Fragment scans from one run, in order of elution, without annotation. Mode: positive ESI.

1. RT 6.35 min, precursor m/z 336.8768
131.998 3
147.101 7
159.079 3
165.047 3
187.033 23
189.062 4
190.006 5
191.077 3
192.043 5
199.073 9
202.910 3
205.086 3
207.034 24
207.981 3
215.073 4
216.995 4
221.077 9
222.070 58
223.085 9
257.110 5
259.114 37
260.075 8
261.085 6
275.052 24
276.047 3
276.749 3
277.053 16
278.091 4
291.101 9
299.060 3
301.097 11
304.978 3
317.116 13
318.104 3
319.090 100
320.105 13

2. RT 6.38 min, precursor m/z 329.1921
123.101 7
152.178 11
157.076 7
169.183 9
175.184 8
177.103 11
205.060 7
209.052 9
210.041 9
225.001 13
227.098 24
237.920 8
243.237 10
249.139 7
252.116 8
253.037 10
254.132 7
257.148 7
263.204 7
265.187 21
267.032 9
271.040 8
281.134 91
282.131 30
283.157 55
284.210 13
285.130 14
292.086 13
293.129 15
299.163 13
300.139 7
301.145 7
309.135 100
310.081 22
311.149 87
312.046 7

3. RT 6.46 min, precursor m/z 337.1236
132.050 6
133.063 5
137.070 2
147.023 4
162.033 2
174.063 3
187.070 10
189.055 2
190.004 5
192.061 6
203.055 5
207.055 35
208.050 5
217.039 7
221.021 6
222.057 88
223.038 12
231.079 2
259.122 9
260.067 2
277.036 23
278.109 3
288.101 4
291.094 17
301.154 3
305.008 7
317.136 3
319.061 100
320.069 14

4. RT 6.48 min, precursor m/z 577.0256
277.063 2
294.968 2
319.055 5
337.044 20
354.951 2
369.031 2
379.076 6
380.102 2
498.996 4
513.111 3
513.981 4
539.010 5
539.988 3
541.024 15
542.031 8
545.010 5
557.046 16
558.059 9
559.031 100
559.637 3
560.007 33

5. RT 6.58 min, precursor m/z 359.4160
131.996 8
137.015 31
144.965 18
150.989 20
153.007 28
154.003 100
165.959 25
189.094 7
191.993 19
202.006 22
204.998 8
205.994 33
207.049 87
207.899 12
213.018 24
214.044 13
221.953 8
223.983 9
228.995 29
236.992 16
238.997 10
240.898 8
242.966 10
243.982 12
255.042 15
257.025 17
270.034 44
294.960 25
295.997 11
310.053 54
311.108 36
327.069 52
328.019 8
340.101 10
341.163 9
341.991 7

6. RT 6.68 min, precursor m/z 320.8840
112.039 4
167.044 4
186.100 5
186.989 2
201.056 14
202.036 3
214.064 8
218.988 5
229.047 11
241.042 100
242.065 15
243.088 4
256.994 2
261.038 3
271.009 8
272.032 9
288.053 5
289.022 3
289.977 2

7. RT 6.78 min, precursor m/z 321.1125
121.079 6
139.109 5
147.012 6
161.032 6
162.059 4
165.043 7
181.048 4
185.073 4
187.059 14
190.013 13
201.020 20
203.038 4
214.073 7
217.027 5
222.066 9
229.018 10
231.134 5
241.054 100
242.017 5
243.022 7
247.057 5
257.037 6
259.108 11
261.077 8
265.142 5
271.031 18
272.020 13
283.185 5
288.067 33
289.039 23
290.060 11
291.071 11
291.939 5
301.143 22
303.142 9
311.078 5

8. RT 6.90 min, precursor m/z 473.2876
163.080 5
163.867 5
185.066 17
229.172 5
265.100 4
279.069 12
281.082 5
293.048 9
307.893 6
309.949 81
311.049 100
312.066 11
328.761 8
329.145 34
330.249 7
332.206 4
347.176 7
353.071 7
382.129 6
383.062 5
414.006 9
419.290 6
423.257 5
425.675 4
427.186 7
428.989 7
435.204 4
436.238 11
437.187 22
437.961 6
438.250 9
439.260 6
453.135 9
454.180 21
455.191 35
456.227 16

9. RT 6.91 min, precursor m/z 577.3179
163.046 4
326.163 4
342.067 4
354.088 6
355.064 4
367.986 2
370.032 11
371.039 2
396.049 5
397.062 2
398.054 4
399.096 2
412.049 11
414.021 87
415.055 8
477.825 3
541.049 6
557.054 4
559.019 100
560.027 31
561.041 3

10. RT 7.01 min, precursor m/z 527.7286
215.072 11
277.049 34
278.048 21
290.988 20
292.007 12
293.014 90
293.988 17
301.015 10
302.121 10
303.074 9
305.058 12
317.033 17
319.049 72
320.050 68
321.041 37
335.060 44
347.032 49
400.122 10
418.094 19
419.111 9
421.046 10
435.052 13
446.103 19
448.956 17
463.058 38
464.124 14
467.074 9
473.025 18
481.116 25
485.000 22
491.078 36
492.052 13
493.103 17
509.050 48
510.020 9
511.053 100

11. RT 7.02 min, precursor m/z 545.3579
163.142 2
261.040 5
263.013 2
277.022 5
278.927 2
279.100 5
319.071 10
320.025 5
321.060 5
335.051 2
337.093 5
339.087 3
347.015 7
417.075 5
422.036 2
434.050 3
435.058 4
443.012 3
453.008 5
463.029 3
481.063 5
485.992 10
487.064 5
491.062 13
491.966 3
499.027 4
500.107 5
502.986 2
509.070 100
510.040 23
511.082 6
526.031 2
527.097 16
528.089 7

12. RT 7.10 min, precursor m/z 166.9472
103.209 100
109.116 86
118.955 71
119.460 59
147.053 72

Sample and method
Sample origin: Fungi
Mass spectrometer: amaZon X
Preparation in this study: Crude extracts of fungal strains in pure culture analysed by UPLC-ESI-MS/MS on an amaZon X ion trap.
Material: crude extract of pure fungal culture
Setting: root endosphere isolate
Method: UPLC-ESI-MS/MS, amaZon X
Title: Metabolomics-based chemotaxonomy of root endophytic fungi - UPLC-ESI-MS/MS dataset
